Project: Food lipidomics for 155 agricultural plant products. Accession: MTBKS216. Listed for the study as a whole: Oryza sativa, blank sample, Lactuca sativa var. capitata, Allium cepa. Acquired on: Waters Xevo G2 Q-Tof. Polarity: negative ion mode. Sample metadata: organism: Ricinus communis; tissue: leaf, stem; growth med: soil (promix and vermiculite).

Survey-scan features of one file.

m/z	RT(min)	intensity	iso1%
168.8845	14.31	3.2e2	-
189.8585	14.31	4.7e2	-
141.8688	14.31	3.7e2	-
121.0370	14.32	5.7e2	-
197.8010	14.32	4.5e2	-
206.9739	14.32	4.9e2	-
223.8409	14.33	2.7e2	-
219.8437	14.33	8.9e2	-
121.0408	14.33	3.4e2	-
148.0466	14.34	2.6e2	-
255.8218	14.34	4.8e2	-
206.9687	14.34	4.7e2	-
160.8415	14.34	4.0e2	-
127.8668	14.34	3.0e2	-
144.8853	14.34	2.2e2	-
320.7109	14.35	3.4e2	-
100.9329	14.36	5.6e2	-
324.7091	14.36	5.1e2	-
187.8634	14.36	3.2e2	-
182.9222	14.36	2.0e2	-
187.8590	14.36	4.0e2	-
143.8613	14.36	3.8e2	-
214.8755	14.36	3.6e2	-
256.9564	14.36	2.8e2	-
257.8147	14.36	2.6e2	-
261.8932	14.36	3.8e2	-
303.9421	14.36	2.0e2	-
142.8822	14.37	2.2e2	-
197.8059	14.38	4.6e2	-
168.8895	14.38	3.2e2	-
106.0375	14.38	2.1e2	-
132.8665	14.38	4.9e2	-
107.0271	14.38	2.6e2	-
199.8018	14.38	2.4e2	-
219.8421	14.39	7.8e2	-
320.7173	14.39	3.9e2	-
141.8709	14.39	2.4e2	-
303.9359	14.40	7.1e2	-
206.9728	14.40	6.0e2	-
182.8396	14.40	3.6e2	-
